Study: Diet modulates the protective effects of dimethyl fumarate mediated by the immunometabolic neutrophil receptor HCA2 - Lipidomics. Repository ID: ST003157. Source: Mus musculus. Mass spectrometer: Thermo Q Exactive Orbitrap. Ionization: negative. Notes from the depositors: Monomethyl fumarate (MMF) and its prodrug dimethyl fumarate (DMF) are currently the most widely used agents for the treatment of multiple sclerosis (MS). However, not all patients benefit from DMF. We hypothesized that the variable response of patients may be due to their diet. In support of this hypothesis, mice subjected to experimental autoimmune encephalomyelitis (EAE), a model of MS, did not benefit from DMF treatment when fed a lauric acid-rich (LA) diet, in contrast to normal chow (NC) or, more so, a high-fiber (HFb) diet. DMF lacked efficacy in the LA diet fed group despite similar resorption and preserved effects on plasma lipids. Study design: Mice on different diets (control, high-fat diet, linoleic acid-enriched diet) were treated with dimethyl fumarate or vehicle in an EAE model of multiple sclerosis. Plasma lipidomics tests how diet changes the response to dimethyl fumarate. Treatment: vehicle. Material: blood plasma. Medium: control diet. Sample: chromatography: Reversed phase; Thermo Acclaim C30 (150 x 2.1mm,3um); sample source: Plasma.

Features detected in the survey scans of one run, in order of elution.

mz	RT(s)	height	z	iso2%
1618.3227	906	3.4e5	1	60
1239.5848	906	3.3e5	1	21
863.6868	906	3.1e5	1	-
821.6326	906	3.1e5	1	40
1686.3087	906	3.1e5	1	64
1568.2554	906	2.5e5	-	-
1754.2950	906	2.4e5	1	-
1307.5730	906	2.2e5	1	19
889.6206	906	2.1e5	-	-
956.7290	906	2.0e5	-	-
955.7240	906	1.7e5	-	-
977.5899	906	1.7e5	1	-
1822.2845	906	1.7e5	1	-
1891.2720	906	1.7e5	-	-
1120.5981	906	1.4e5	-	-
1959.2627	906	1.3e5	-	-
1185.6168	906	1.3e5	1	-
1117.6280	906	1.2e5	-	-
1049.6423	906	1.2e5	-	-
890.5525	906	1.2e5	-	-
981.6547	906	1.2e5	1	-
1045.5763	906	1.1e5	1	-
999.5719	906	1.1e5	-	-
2027.2514	906	9.8e4	1	-
1188.5869	906	9.3e4	-	-
1161.5688	906	9.3e4	-	-
997.6182	906	7.3e4	-	-
1097.5927	906	5.4e4	-	-
883.6927	909	3.8e5	1	-
1052.5424	909	3.2e5	1	-
1120.5295	909	2.0e5	1	-
680.6199	909	1.7e5	1	-
1375.5594	909	1.5e5	-	-
864.6129	909	1.3e5	1	-
1188.5167	909	1.1e5	-	-
1113.5643	909	1.0e5	1	-
1256.5024	909	1.0e5	-	-
926.5227	909	9.5e4	-	-
1253.6013	909	8.8e4	-	-
726.6274	909	7.8e4	-	-
1511.5347	909	7.3e4	-	-
1229.5538	909	7.1e4	-	-
1324.5601	909	6.9e4	-	-
1389.5751	909	6.5e4	-	-
951.6817	909	6.2e4	-	-
1249.5400	909	5.4e4	-	-
1102.8519	913	7.2e5	1	23
707.5959	913	5.2e5	1	-
680.5768	913	4.6e5	1	27
936.6742	913	4.3e5	1	-
868.6895	913	4.3e5	1	-
912.6328	913	2.8e5	1	-
936.6141	913	2.1e5	1	75
734.6321	913	2.1e5	-	-
938.7836	913	2.0e5	-	-
908.5954	913	1.5e5	1	-
1777.3076	913	1.5e5	1	-
784.6220	913	1.4e5	-	-
1667.3524	913	1.2e5	-	-
1845.2955	913	1.1e5	1	-
1735.3355	913	1.1e5	1	-
1733.3427	913	1.0e5	-	-
1982.2658	913	9.6e4	-	-
734.4993	913	9.1e4	-	-
816.5913	913	8.8e4	-	-
1112.5577	913	8.8e4	-	-
932.7061	913	8.1e4	-	-
1181.5532	913	7.4e4	-	-
1297.5434	913	6.2e4	-	-
974.5715	913	5.9e4	-	-
875.5986	913	5.5e4	-	-
772.5881	916	2.8e5	1	-
1058.6381	916	2.2e5	1	-
972.5704	916	1.9e5	-	-
1239.8321	916	1.7e5	1	-
896.6805	916	1.5e5	1	-
980.6223	916	1.4e5	-	-
1004.6626	916	1.2e5	-	-
854.7607	916	1.2e5	-	-
976.5855	916	1.2e5	-	-
804.5772	916	1.1e5	-	-
1126.6232	916	9.7e4	-	-
1443.5476	916	8.7e4	1	-
1048.6088	916	8.2e4	-	-
854.7432	916	5.9e4	-	-
1116.5971	916	4.5e4	-	-
700.6117	916	4.5e4	-	-
691.5685	918	1.1e5	1	-
1193.8271	918	1.0e5	-	-
746.5727	918	8.9e4	1	-
776.5627	920	2.1e5	1	-
994.7302	920	1.7e5	1	-
1062.7162	920	6.5e4	-	-
824.6644	920	5.8e4	-	-
700.5314	922	3.8e4	-	-
892.5691	923	4.4e5	1	14
1496.9233	923	3.5e5	1	37
960.5569	923	3.5e5	1	18
1028.5456	923	2.5e5	1	16
1096.5323	923	1.8e5	1	-
1164.5191	923	1.3e5	1	-
794.6091	923	1.2e5	-	-
1300.4933	923	8.5e4	1	-
814.5557	923	6.7e4	-	-
1486.9291	923	5.6e4	-	-
872.5832	923	4.1e4	-	-
872.6878	926	6.7e5	1	14
964.6342	926	3.4e5	1	19
664.5910	926	2.8e5	1	-
968.7146	926	2.7e5	1	-
804.5956	926	2.6e5	1	-
1076.8378	926	2.0e5	1	32
618.5848	926	2.0e5	1	-
842.6752	926	1.8e5	1	-
1032.6210	926	1.3e5	1	-
765.6061	926	1.2e5	-	-
910.5994	926	1.1e5	1	79
944.5594	926	1.0e5	-	-
1232.5057	926	1.0e5	1	-
946.5550	926	9.2e4	-	-
950.5682	926	8.6e4	1	-
882.5807	926	8.2e4	1	-
1100.6085	926	6.5e4	-	-
886.6169	926	5.1e4	-	-
814.6802	928	5.7e5	1	-
910.6579	928	4.5e5	1	-
866.6304	928	3.4e5	1	-
750.5471	928	3.1e5	1	-
890.6308	928	1.5e5	1	-
880.6914	928	9.9e4	1	-
978.6461	928	9.6e4	1	-
620.6002	928	7.6e4	-	-
1036.7033	928	6.9e4	-	-
852.6533	928	6.5e4	-	-
934.6170	928	5.7e4	1	-
895.6653	928	5.6e4	-	-
1046.6336	928	5.5e4	1	-
1114.6223	928	4.4e4	1	-
1207.5714	928	3.8e4	-	-
912.6723	932	3.0e5	-	-
1401.5770	932	1.5e5	1	62
1537.5554	932	7.5e4	1	-
1003.6085	932	7.2e4	-	-
1139.5834	932	4.6e4	1	-
1459.5370	932	4.5e4	1	63
1214.5994	932	4.1e4	-	-
1391.5473	932	3.8e4	-	-
1275.5586	932	3.7e4	-	-
927.6779	934	5.4e5	1	21
995.6655	934	3.3e5	1	16
799.6680	934	2.7e5	1	19
1063.6528	934	2.3e5	1	15
1469.5665	934	1.1e5	1	-
814.6000	934	9.9e4	1	-
1161.7388	934	8.9e4	1	24
1335.6011	934	8.8e4	1	-
1347.6075	934	6.9e4	-	-
1483.5832	934	5.9e4	-	-
1323.5610	934	5.5e4	-	-
666.6032	934	4.3e4	-	-
1131.6397	935	1.9e5	1	-
1199.6270	935	1.5e5	1	-
1267.6140	935	1.2e5	-	-
894.6622	935	7.8e4	-	-
908.6795	935	4.8e4	1	-
1605.5449	935	4.8e4	-	-
1048.6496	935	3.8e4	-	-
944.6770	937	8.6e4	-	-
804.5775	937	8.6e4	1	-
652.6274	937	6.6e4	-	-
673.3781	937	5.8e4	-	-
947.7144	937	5.7e4	-	-
663.3494	937	5.5e4	-	-
1187.7525	937	5.0e4	1	-
957.7430	939	3.8e5	1	24
1564.9110	939	1.7e5	1	40
792.5940	939	1.6e5	1	-
640.5912	939	1.3e5	1	-
1632.8965	939	1.0e5	1	-
527.5019	939	7.9e4	-	-
1383.8767	939	7.5e4	1	-
676.3988	939	5.2e4	-	-
657.5810	939	4.4e4	-	-
668.6225	939	4.0e4	-	-
648.3675	939	3.7e4	-	-
594.5856	941	7.9e4	-	-
822.6036	941	6.1e4	-	-
1348.6101	941	4.8e4	-	-
782.8345	941	3.9e4	-	-
974.7323	941	3.9e4	-	-
1451.8616	941	3.7e4	-	-
700.6045	943	5.6e5	-	-
727.6237	943	2.9e5	1	-
864.6152	943	2.0e5	1	-
811.6712	943	1.8e5	-	-
754.6596	943	1.1e5	1	-
778.6203	943	7.4e4	-	-
703.6068	943	7.2e4	-	-
826.5315	943	5.5e4	-	-
1004.7268	943	5.1e4	-	-
